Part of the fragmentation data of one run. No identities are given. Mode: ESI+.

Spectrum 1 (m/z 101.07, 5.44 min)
83.8657 (100), 72.9993 (86), 72.1032 (48), 57.9970 (31), 57.0027 (23), 68.0176 (20)

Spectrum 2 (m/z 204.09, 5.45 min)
185.9904 (100), 157.9351 (81), 162.0586 (73), 187.0036 (65), 162.9158 (41), 145.0491 (30), 102.0745 (24), 148.0672 (22), 129.9520 (15), 189.1236 (15), 179.8340 (14), 172.1458 (13), 147.0305 (12), 111.1090 (9), 125.8803 (9), 121.8735 (9), 139.9543 (8), 176.9451 (7)

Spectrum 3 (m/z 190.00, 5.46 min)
149.0103 (100), 173.0332 (70), 169.1068 (33), 172.0232 (31), 147.9623 (13), 145.8931 (11), 144.0108 (10), 101.0521 (10), 129.0913 (9), 146.8079 (7), 160.0166 (6), 94.9687 (6), 153.1794 (5), 163.0813 (5), 174.0364 (5), 170.9957 (4), 68.9107 (4), 132.9172 (4)

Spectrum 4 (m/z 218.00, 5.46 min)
200.9908 (100), 172.0660 (92), 176.8025 (82), 199.0271 (41), 155.0758 (34), 175.9756 (32), 172.9621 (27), 200.0315 (26), 174.1021 (21), 111.0644 (18), 162.0104 (15), 175.0919 (10), 144.8813 (10), 95.0314 (8), 88.0589 (7), 189.1336 (7), 190.2293 (7), 159.9535 (6)

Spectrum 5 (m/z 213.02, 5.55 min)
166.8208 (100), 194.9891 (44), 88.0210 (16), 177.1906 (11), 110.8865 (10), 122.9404 (10), 194.1127 (7), 184.8425 (7), 161.0939 (6), 163.0035 (6), 153.1406 (6), 171.9573 (5), 186.0501 (5), 203.9471 (4), 131.0549 (4), 152.1882 (3), 95.1322 (3), 142.9692 (3)

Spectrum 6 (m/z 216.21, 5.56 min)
174.8197 (100), 199.0787 (55), 198.2002 (44), 169.8557 (38), 206.9785 (36), 171.1197 (35), 188.1376 (30), 195.1333 (22), 181.0381 (15), 157.0137 (9), 188.8965 (8), 127.9925 (8), 151.1547 (8), 95.9128 (8), 134.0143 (7), 174.0625 (7), 168.9155 (6), 171.9557 (6)

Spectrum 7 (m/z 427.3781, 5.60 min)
268.9572 (100), 128.8758 (38), 286.8355 (22), 148.8268 (13), 410.1250 (8), 390.9445 (7), 296.7716 (4), 409.3171 (4), 193.1470 (4), 146.9206 (4), 140.9106 (3), 184.8431 (3), 279.0048 (3), 405.1164 (3), 186.1223 (3), 251.2855 (2), 334.1193 (2), 260.0289 (2)

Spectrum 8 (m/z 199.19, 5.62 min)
157.9095 (100), 180.9535 (26), 97.9972 (9), 107.8618 (8), 121.9349 (8), 111.1291 (8), 162.9847 (8), 83.0099 (7), 83.9084 (7), 125.8682 (6), 96.8781 (5), 182.0172 (5), 99.9726 (5), 138.9193 (5), 85.9218 (5), 127.9979 (5), 125.1271 (4), 80.9323 (4)

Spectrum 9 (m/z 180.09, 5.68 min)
162.1580 (100), 163.0391 (95), 139.0125 (74), 138.0283 (51), 152.0471 (51), 123.8847 (36), 158.8233 (21), 106.9669 (20), 153.0673 (12), 122.1167 (12), 126.0304 (10), 98.0343 (10), 157.0314 (9), 119.9316 (9), 105.9882 (8), 89.9489 (8), 151.1937 (8), 140.0833 (3)

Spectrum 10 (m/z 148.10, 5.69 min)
129.9317 (100), 126.9424 (74), 114.0063 (27), 101.9848 (23), 130.9997 (21), 105.9003 (17), 86.0000 (7), 105.0663 (7), 107.0512 (5), 75.0454 (3), 100.9167 (2)

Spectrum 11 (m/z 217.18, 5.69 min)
199.1552 (100), 173.0338 (75), 154.9212 (63), 126.9502 (47), 174.9389 (36), 170.8977 (26), 129.9746 (23), 159.0868 (17), 174.0300 (14), 185.1778 (14), 131.0628 (14), 137.8521 (14), 188.8845 (11), 145.0786 (10), 99.1023 (8), 110.9855 (8), 203.0716 (7), 187.9827 (6)

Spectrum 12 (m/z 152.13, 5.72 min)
134.8549 (100), 133.9530 (38), 110.9208 (25), 107.9608 (16), 124.0767 (15), 124.9862 (10), 130.8552 (9), 106.9480 (8), 89.8815 (7), 112.1034 (6), 140.0631 (6), 108.9780 (6), 95.9647 (5), 98.0564 (3), 110.0129 (3), 89.0453 (2), 82.0762 (1), 96.9038 (1)

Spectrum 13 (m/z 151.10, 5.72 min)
129.8598 (100), 138.9350 (56), 109.9290 (56), 133.0329 (49), 122.9323 (11), 134.1557 (5), 141.9298 (4), 138.1758 (4), 107.1215 (3), 95.0150 (3), 111.0832 (3), 143.0365 (2), 122.1149 (1)

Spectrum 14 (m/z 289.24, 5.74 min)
270.9917 (100), 247.8886 (37), 243.1092 (29), 145.0157 (28), 276.8191 (27), 188.8822 (13), 265.9043 (11), 244.1557 (8), 260.9594 (8), 224.9068 (8), 261.9508 (7), 164.9228 (6), 220.2035 (5), 108.9465 (5), 195.0430 (5), 170.9524 (3), 226.9612 (3), 252.8868 (3)

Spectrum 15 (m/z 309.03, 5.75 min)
262.8200 (100), 291.1771 (84), 267.9237 (36), 264.2675 (29), 273.1542 (28), 286.0835 (25), 274.1106 (16), 300.3688 (15), 291.6913 (14), 272.2124 (13), 196.1501 (12), 302.8310 (12), 276.3384 (10), 93.0144 (9), 264.9825 (8), 211.1487 (8), 116.1200 (5), 280.9223 (5)

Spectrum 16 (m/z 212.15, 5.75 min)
193.9509 (100), 195.1199 (87), 203.0161 (40), 170.0638 (37), 167.1898 (13), 191.1883 (12), 150.0506 (11), 180.9471 (9), 110.1226 (8), 128.8262 (8), 177.0607 (8), 155.9970 (7), 185.2025 (7), 209.1969 (7), 169.1160 (7), 173.9510 (6), 106.0068 (6), 68.0850 (5)

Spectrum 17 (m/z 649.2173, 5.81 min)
609.7018 (100), 324.9796 (77), 613.2226 (48), 543.2830 (38), 585.3121 (27), 397.2815 (19), 247.8814 (17), 399.1079 (15), 210.1151 (13), 607.6890 (13), 498.0363 (11), 424.3009 (11), 488.0000 (8), 484.3333 (7), 631.0834 (6), 242.9167 (3)

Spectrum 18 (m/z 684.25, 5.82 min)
666.5609 (100), 591.7003 (61), 324.8776 (59), 631.5737 (53), 578.9910 (29), 648.5947 (25), 468.4395 (23), 486.4700 (23), 419.1681 (17), 358.0321 (5)

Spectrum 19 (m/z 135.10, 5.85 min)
88.8191 (100), 116.9573 (57), 72.8596 (52), 106.8545 (1)

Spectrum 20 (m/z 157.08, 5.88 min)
138.9500 (100), 96.8887 (39), 139.9315 (8), 57.9573 (7), 111.0071 (6), 113.9133 (6), 148.1197 (4), 99.8776 (3), 73.0507 (3), 137.0541 (3), 127.0652 (2), 112.9606 (2), 133.8984 (1), 93.0339 (1), 129.9808 (1), 83.9184 (1), 74.9897 (1)

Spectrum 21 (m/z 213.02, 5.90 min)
166.8631 (100), 195.1032 (77), 177.1362 (17), 88.1117 (15), 200.8737 (13), 80.8969 (11), 152.9019 (9), 196.1904 (9), 194.1455 (8), 166.1283 (8), 169.1514 (6), 105.9255 (4), 94.0841 (4), 94.9105 (4), 154.0688 (4), 131.0595 (4), 111.0016 (3), 82.9170 (3)

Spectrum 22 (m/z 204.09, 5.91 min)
162.0386 (100), 185.9837 (61), 158.1739 (57), 163.0123 (29), 195.0942 (24), 122.0657 (22), 187.2126 (14), 176.0919 (13), 160.1700 (13), 143.9622 (12), 144.9893 (12), 146.1159 (12), 146.9002 (11), 118.0971 (10), 169.0840 (8), 126.0884 (7), 168.0009 (7), 128.9454 (5)

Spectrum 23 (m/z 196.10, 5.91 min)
154.8308 (100), 161.0222 (99), 178.1057 (43), 179.0223 (41), 153.9159 (35), 175.0040 (32), 149.9055 (26), 83.9844 (24), 153.1147 (18), 168.0767 (18), 132.9545 (14), 80.9796 (12), 169.1515 (11), 150.9546 (11), 134.8795 (10), 98.0437 (9), 172.9009 (9), 137.1560 (9)

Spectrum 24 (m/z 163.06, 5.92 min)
120.8935 (100), 116.9383 (61), 106.9848 (17), 145.0120 (12), 90.9691 (12), 121.9173 (9), 72.9767 (8), 134.9188 (7), 145.9962 (5), 119.9868 (5), 88.9443 (4), 98.9341 (3), 118.9040 (3), 136.0975 (3), 79.0272 (3), 131.1541 (2), 95.0728 (2)

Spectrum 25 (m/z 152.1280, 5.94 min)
135.9447 (100), 134.9457 (43), 124.8615 (40), 112.0372 (23), 106.9740 (13), 126.0141 (12), 110.9109 (12), 96.9191 (6), 104.9170 (6), 92.9676 (5), 81.0296 (4), 144.1493 (4), 112.9229 (2), 87.0077 (2), 141.1783 (2), 137.0329 (2), 121.9156 (2), 120.9233 (1)

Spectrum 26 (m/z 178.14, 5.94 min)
115.9455 (100), 160.0857 (68), 157.9018 (64), 149.9940 (45), 131.9708 (43), 133.0730 (34), 122.0729 (28), 136.8562 (21), 169.0373 (14), 161.1090 (11), 146.9217 (9), 121.1190 (6), 87.0258 (4), 135.0475 (4), 141.9704 (3), 103.9167 (1), 106.0000 (1), 118.9167 (1)

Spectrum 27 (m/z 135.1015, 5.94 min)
117.9092 (100), 89.9068 (93), 73.8882 (52), 72.8847 (25), 108.8964 (1)

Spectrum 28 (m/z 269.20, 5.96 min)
135.0513 (100), 250.8994 (45), 227.9358 (12), 233.0529 (11), 196.9358 (11), 227.1065 (9), 156.9363 (8), 225.1482 (5), 187.0859 (5), 240.9712 (5), 213.0049 (4), 201.9237 (4), 155.1768 (4), 222.8608 (3), 175.0279 (2), 209.0264 (2), 163.1655 (2), 226.1276 (2)

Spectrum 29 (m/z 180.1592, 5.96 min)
139.8633 (100), 163.1425 (46), 121.0977 (20), 134.9945 (16), 164.0354 (14), 111.0235 (10), 139.0779 (9), 99.0094 (8), 124.9672 (7), 93.1281 (5), 97.0312 (5), 152.0709 (4), 123.0954 (2), 136.0363 (2), 122.0304 (2), 119.0697 (2), 113.9616 (2), 153.1814 (2)

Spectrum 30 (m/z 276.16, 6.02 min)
234.9111 (100), 230.0034 (86), 258.0062 (73), 240.0027 (62), 147.9767 (48), 261.0921 (30), 231.9736 (26), 153.0892 (24), 241.1221 (24), 187.8295 (22), 259.1559 (16), 160.1172 (14), 209.1206 (13), 171.0387 (11), 189.1930 (11), 230.9167 (8), 203.9602 (8), 206.1667 (4)

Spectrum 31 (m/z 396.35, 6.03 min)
378.0779 (100), 371.9485 (58), 231.1879 (27), 343.2039 (22), 195.9778 (21), 241.1544 (19), 197.2442 (18), 182.0986 (17), 123.8675 (16), 381.0284 (15), 195.1970 (13), 387.8632 (12), 164.8017 (10), 360.0224 (9), 270.1176 (8), 187.2054 (8), 174.1667 (4)

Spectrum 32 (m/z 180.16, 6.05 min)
162.9897 (100), 161.9649 (38), 152.0803 (34), 134.0028 (30), 138.0917 (23), 119.9834 (23), 121.9144 (19), 87.8793 (9), 132.1544 (9), 152.9721 (8), 139.0803 (5), 142.1540 (5), 108.9992 (5), 140.1110 (5), 165.0869 (4), 83.0369 (4), 136.9724 (4), 125.0350 (3)

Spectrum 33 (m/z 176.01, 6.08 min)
146.0108 (100), 158.0300 (83), 154.9306 (78), 158.8620 (68), 166.8299 (44), 129.9921 (43), 88.8891 (37), 133.9431 (34), 176.0103 (13), 141.0784 (13), 153.9484 (13), 133.0348 (12), 161.0716 (10), 113.0824 (9), 104.9253 (8), 134.9767 (7), 140.0340 (4), 88.0000 (2)

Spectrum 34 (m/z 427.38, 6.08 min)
269.0728 (100), 287.0840 (43), 128.9412 (10), 146.9926 (10), 383.3709 (9), 268.2607 (6), 409.0106 (5), 315.3024 (4), 149.0812 (3), 141.1033 (3), 401.6577 (2), 231.1982 (2), 382.1160 (2), 410.1920 (1)

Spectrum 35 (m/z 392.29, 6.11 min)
148.9188 (100), 150.0063 (64), 280.0569 (49), 167.0173 (23), 278.9652 (22), 167.9204 (15), 245.0458 (12), 260.7396 (10), 374.4107 (9), 259.9308 (5), 380.3299 (5), 278.2161 (4), 121.0827 (3), 262.9148 (2), 243.9468 (2), 275.1160 (2), 246.1766 (2), 161.8725 (1)

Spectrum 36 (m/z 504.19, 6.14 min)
461.1841 (100), 447.6894 (71), 399.1711 (67), 486.7488 (61), 373.1858 (36), 212.8634 (31), 449.3616 (26), 324.9913 (26), 391.0459 (25), 468.3018 (25), 365.3472 (24), 385.1893 (21), 494.9274 (19), 354.1972 (13), 270.8703 (12), 455.3333 (2)

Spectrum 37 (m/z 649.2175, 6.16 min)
324.8986 (100), 486.7304 (50), 565.2941 (41), 289.0193 (29), 632.2012 (26), 639.9661 (22), 559.4526 (14), 542.7408 (11), 499.2345 (10), 448.1725 (10), 324.3212 (9), 271.0031 (9), 585.2815 (5), 478.7041 (4), 458.2500 (2), 245.0000 (2), 244.1667 (2)

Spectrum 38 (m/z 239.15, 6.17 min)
132.9592 (100), 177.0066 (21), 195.0246 (9), 151.0267 (8), 220.9815 (6), 163.0986 (1)

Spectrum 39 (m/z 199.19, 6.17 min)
158.0469 (100), 181.0596 (43), 111.0327 (12), 122.1540 (8), 93.9481 (8), 108.0800 (7), 126.0676 (7), 83.0889 (7), 97.9461 (7), 163.9562 (6), 163.1734 (6), 83.9239 (6), 82.0207 (6), 99.8743 (6), 153.0417 (5), 95.9937 (5), 81.0502 (5), 94.9391 (4)

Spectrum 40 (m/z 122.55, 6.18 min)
101.9372 (100), 80.9492 (43), 112.8927 (42), 81.8734 (41), 104.9790 (40), 68.9204 (21)

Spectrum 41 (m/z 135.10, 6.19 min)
88.8278 (100), 116.9538 (57), 72.8588 (47), 106.8907 (1)

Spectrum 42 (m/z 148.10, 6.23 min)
129.8481 (100), 104.9694 (64), 120.0093 (42), 86.0172 (28), 73.0116 (19), 77.8847 (13), 117.8619 (11), 121.0370 (10), 71.9480 (8), 131.0833 (4)

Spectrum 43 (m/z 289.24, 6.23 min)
271.1340 (100), 259.1479 (16), 124.8857 (12), 243.9608 (11), 256.9522 (10), 107.0001 (9), 156.0331 (7), 215.2440 (7), 216.9534 (7), 145.1723 (6), 280.1113 (5), 129.8692 (5), 252.8867 (4), 228.9670 (4), 148.1305 (3), 231.0000 (2), 173.0833 (2), 115.0833 (1)

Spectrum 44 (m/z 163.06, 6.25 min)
116.9178 (100), 120.9460 (89), 144.9079 (16), 121.8764 (15), 90.8973 (13), 114.8725 (11), 119.9848 (8), 139.9229 (5), 135.0735 (4), 107.0734 (4), 127.0488 (3), 89.0180 (2), 100.9453 (2), 104.9258 (1), 136.0935 (1)

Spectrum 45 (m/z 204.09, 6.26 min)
187.0275 (100), 143.0530 (57), 186.1802 (56), 163.0896 (52), 176.0591 (19), 129.8529 (15), 193.8937 (11), 86.8691 (10), 145.0888 (8), 153.8820 (8), 188.9548 (7), 113.1352 (7), 151.9482 (5), 162.0000 (3), 195.0833 (2), 69.9167 (2), 137.9167 (2)

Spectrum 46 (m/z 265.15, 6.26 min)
119.9573 (100), 219.0555 (22), 247.0139 (14), 248.0792 (4), 118.0723 (2), 135.0592 (2), 100.0963 (2), 170.9480 (1)

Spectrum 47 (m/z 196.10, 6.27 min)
178.1377 (100), 160.9239 (77), 149.9719 (65), 178.9119 (54), 88.9236 (32), 137.9260 (30), 133.1180 (26), 150.9899 (25), 154.8935 (25), 133.9480 (24), 154.0133 (22), 167.8802 (22), 89.8840 (20), 124.0694 (13), 153.0229 (12), 135.9105 (12), 164.1100 (10), 137.0642 (9)

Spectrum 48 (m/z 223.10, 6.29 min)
176.9379 (100), 204.9930 (36), 205.9523 (19), 195.1522 (9), 204.2480 (5), 177.9365 (4), 207.1001 (4), 187.9987 (4), 163.1255 (4), 187.0364 (3), 191.1797 (3), 178.9839 (2), 214.2234 (2), 180.8608 (2), 122.0041 (2), 148.9573 (2), 152.1737 (1), 165.9944 (1)

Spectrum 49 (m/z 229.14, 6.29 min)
211.0448 (100), 146.9620 (28), 128.9859 (24), 187.9186 (18), 193.0648 (14), 141.0971 (9), 186.9711 (7), 183.1517 (5), 136.9657 (4), 110.9893 (4), 155.0365 (4), 101.1003 (3), 212.2709 (3), 116.0548 (3), 86.0696 (3), 171.9498 (2), 72.0302 (2), 129.9321 (2)

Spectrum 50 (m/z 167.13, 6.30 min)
125.9072 (100), 110.9457 (69), 148.9396 (19), 139.9922 (14), 150.0224 (14), 121.0809 (4), 106.9262 (1), 122.0233 (1), 130.9247 (1)

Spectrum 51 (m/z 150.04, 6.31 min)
138.1690 (100), 105.8663 (34), 131.9648 (17), 133.0633 (12), 104.0326 (10), 108.9721 (10), 122.0392 (9), 122.9638 (6), 110.0441 (3), 93.9978 (2), 140.1106 (2), 96.0219 (2), 116.9231 (1), 89.9580 (1), 135.9605 (1)

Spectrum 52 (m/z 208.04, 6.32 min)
166.9894 (100), 190.0983 (65), 190.7816 (55), 179.9025 (30), 149.1287 (29), 150.0056 (22), 180.8418 (17), 136.0171 (16), 165.9509 (14), 199.1334 (14), 162.1997 (11), 185.0561 (11), 104.8989 (9), 124.0709 (9), 139.8218 (7), 183.0300 (6), 125.0562 (4), 148.1107 (4)

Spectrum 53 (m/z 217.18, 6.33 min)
199.0424 (100), 154.9113 (62), 185.1449 (50), 171.0065 (48), 180.8986 (40), 173.0261 (38), 72.9603 (34), 127.0527 (28), 157.0223 (27), 145.0543 (24), 101.0835 (12), 189.1894 (9), 176.0124 (9), 125.0040 (8), 147.0882 (8), 118.9565 (8), 96.9950 (7), 95.1234 (7)

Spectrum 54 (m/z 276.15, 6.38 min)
258.8589 (100), 257.9355 (59), 234.9272 (39), 216.8766 (32), 149.0695 (30), 241.0082 (19), 184.0327 (15), 233.9464 (15), 170.1205 (13), 203.2491 (12), 218.0591 (11), 164.9483 (11), 136.1346 (8), 132.9538 (6), 191.0457 (5), 85.9167 (3), 191.8333 (2)

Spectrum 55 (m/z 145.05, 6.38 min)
126.9223 (100), 98.9370 (56), 96.9700 (23), 114.9145 (18), 109.0062 (15), 84.9333 (12), 103.8846 (9), 80.9808 (8), 87.9035 (6), 82.9630 (6), 86.8887 (6), 68.9187 (5), 72.9925 (4), 117.0338 (4), 112.8824 (2), 110.8793 (2), 76.9676 (1), 115.9759 (1)

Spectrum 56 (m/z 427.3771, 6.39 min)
270.1552 (100), 343.2755 (64), 288.2416 (41), 269.3308 (35), 393.2483 (33), 268.7004 (32), 410.2681 (22), 420.2226 (20), 411.8495 (17), 130.0986 (17), 229.0448 (14), 409.7228 (11), 187.0691 (9), 313.1612 (9), 370.0283 (7), 129.0104 (7), 328.7927 (6), 252.2155 (6)

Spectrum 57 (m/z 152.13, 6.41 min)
134.8904 (100), 130.9905 (12), 134.0283 (10), 107.8782 (7), 111.0319 (6), 140.0230 (6), 89.9802 (5), 95.9905 (5), 106.9771 (4), 111.9067 (3), 125.1341 (2), 124.1224 (2), 149.0537 (2), 93.9793 (2), 109.9664 (1), 123.0806 (1), 69.9446 (1)

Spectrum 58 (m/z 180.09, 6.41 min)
163.0464 (100), 161.9226 (17), 137.9793 (8), 87.9240 (5), 152.0938 (5), 127.0137 (5), 121.0607 (4), 122.0374 (4), 138.9544 (3), 136.9723 (2), 135.0967 (2), 150.1171 (2), 68.9529 (2), 97.9459 (1), 153.1988 (1)

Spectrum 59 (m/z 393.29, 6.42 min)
149.8775 (100), 384.2042 (85), 148.9933 (57), 150.9583 (56), 365.8561 (49), 281.1460 (48), 366.7766 (42), 271.2440 (33), 375.0665 (31), 384.7922 (24), 166.9164 (23), 168.8726 (17), 279.1038 (17), 227.0627 (12), 309.2533 (11), 335.0830 (11), 202.1538 (11), 293.8776 (10)

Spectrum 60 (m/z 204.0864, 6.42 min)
186.9577 (100), 187.9726 (71), 177.0528 (51), 156.0295 (15), 159.0261 (12), 144.8919 (12), 184.0608 (12), 117.9760 (9), 149.1205 (9), 162.9303 (6), 142.8446 (5), 160.1704 (5), 110.9980 (5), 164.9534 (4), 164.1021 (4), 168.9208 (4), 138.8607 (4), 173.0255 (4)

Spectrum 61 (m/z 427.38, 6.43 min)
269.0020 (100), 286.9962 (39), 409.1482 (20), 322.2316 (9), 343.3865 (7), 361.0817 (7), 418.8446 (5), 301.3117 (4), 391.1629 (4), 316.6971 (4), 339.0350 (3), 310.9474 (3), 170.1096 (3), 221.0447 (2), 395.0409 (2), 366.8587 (2)

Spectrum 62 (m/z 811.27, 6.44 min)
536.3906 (100), 563.2315 (76), 325.2110 (14), 593.3334 (5)

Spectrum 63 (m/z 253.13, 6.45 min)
235.1992 (100), 197.0057 (43), 207.1032 (35), 102.9098 (12), 147.0102 (11), 133.1144 (10), 203.1232 (6), 140.8469 (6), 225.2619 (6), 193.2233 (5), 208.9158 (4), 119.0716 (4), 123.1565 (4), 131.1460 (4), 211.0725 (4), 190.2256 (3), 150.8660 (3), 81.0345 (3)

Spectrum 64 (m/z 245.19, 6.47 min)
85.9380 (100), 227.1552 (73), 199.1669 (41), 187.1751 (23), 113.0046 (18), 227.9634 (9), 221.7469 (7), 209.1781 (6), 171.1663 (6), 214.9143 (4), 181.0433 (4), 201.2048 (4), 217.0916 (3), 202.9846 (3), 189.0658 (3), 165.0107 (3), 169.0397 (3), 202.1596 (2)

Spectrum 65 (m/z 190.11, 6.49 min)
172.0172 (100), 148.9651 (83), 173.0214 (59), 159.8030 (41), 169.1553 (40), 161.9604 (28), 181.0312 (24), 160.9387 (14), 158.1592 (13), 144.8932 (12), 108.9792 (11), 138.9835 (10), 130.0330 (9), 166.8209 (9), 177.8380 (9), 150.9438 (9), 148.0595 (8), 154.0119 (5)

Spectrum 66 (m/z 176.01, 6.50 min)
157.9174 (100), 129.9373 (27), 163.8625 (25), 166.9958 (22), 146.0698 (20), 133.9397 (18), 159.0532 (17), 147.9392 (14), 133.0767 (12), 155.1402 (12), 156.9758 (9), 134.8889 (9), 89.1052 (7), 140.9591 (6), 105.0293 (5), 146.8628 (3), 129.0471 (3), 130.9529 (3)

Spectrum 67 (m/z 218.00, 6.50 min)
200.9889 (100), 176.9859 (94), 199.1329 (80), 199.8162 (66), 176.2220 (50), 162.2043 (38), 190.0490 (35), 145.0345 (19), 164.0002 (18), 190.9743 (18), 195.0018 (17), 171.9214 (17), 143.9526 (16), 197.0984 (16), 88.1145 (15), 156.1957 (14), 189.0325 (12), 154.8455 (12)

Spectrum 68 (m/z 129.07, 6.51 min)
110.9225 (100), 112.0255 (94), 83.0524 (89), 101.8788 (58), 87.9003 (32), 119.9305 (18), 101.0160 (8), 99.0211 (7), 83.9694 (7), 68.8896 (5), 87.0309 (4), 99.9372 (4), 85.0466 (4), 96.1345 (3), 81.0866 (3), 97.1024 (2), 108.9871 (2), 71.0052 (1)

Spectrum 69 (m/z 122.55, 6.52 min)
94.9827 (100), 105.1261 (48), 87.9908 (21), 108.1129 (14), 89.8635 (11), 82.0175 (9), 113.0423 (9), 117.1354 (8), 59.9706 (8), 54.9408 (8), 106.0488 (6), 66.8810 (5)

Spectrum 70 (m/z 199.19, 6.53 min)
157.9886 (100), 181.0237 (27), 96.9215 (12), 83.0451 (10), 121.1648 (10), 111.0012 (9), 162.9505 (7), 97.9861 (6), 83.8974 (6), 125.1012 (6), 99.9734 (6), 129.0610 (6), 122.1459 (5), 96.0345 (4), 94.0699 (4), 95.0047 (4), 68.9061 (4), 79.1061 (3)

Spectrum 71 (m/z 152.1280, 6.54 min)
124.9395 (100), 134.9331 (63), 108.9605 (53), 111.9877 (37), 136.0553 (34), 132.0202 (23), 141.1339 (17), 144.0695 (17), 110.9821 (12), 106.9605 (8), 116.9563 (6), 112.9515 (4), 96.0328 (4), 96.9525 (3), 69.9168 (3), 125.8637 (3), 83.9008 (3), 122.8724 (3)

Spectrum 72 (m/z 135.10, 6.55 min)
88.9106 (100), 116.9305 (55), 72.9158 (48), 106.9672 (3)

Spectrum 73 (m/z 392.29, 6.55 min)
148.9142 (100), 150.0569 (41), 279.0565 (26), 279.9308 (25), 166.8634 (22), 167.9862 (12), 383.7778 (4), 350.7627 (3), 361.2850 (2), 304.1568 (2), 356.3333 (2), 386.1594 (2), 308.0418 (2), 122.1490 (2), 247.9712 (2), 121.1182 (1)

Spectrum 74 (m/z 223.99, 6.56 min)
182.9193 (100), 178.0055 (88), 177.0105 (52), 206.0514 (31), 164.8625 (30), 179.0965 (19), 205.1714 (19), 152.9797 (17), 121.0367 (13), 207.1568 (11), 196.2447 (8), 214.0730 (7), 182.0746 (6), 202.9828 (5), 195.1665 (4), 193.1353 (4), 208.2286 (4), 130.1549 (3)

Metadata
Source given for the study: sea water
Mass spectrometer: TSQ Vantage (Thermo Scientific)
Method: reverse phase LC, TSQ Vantage SRM, ESI
Material: surface seawater
Setting: coastal bay, surface water
Project: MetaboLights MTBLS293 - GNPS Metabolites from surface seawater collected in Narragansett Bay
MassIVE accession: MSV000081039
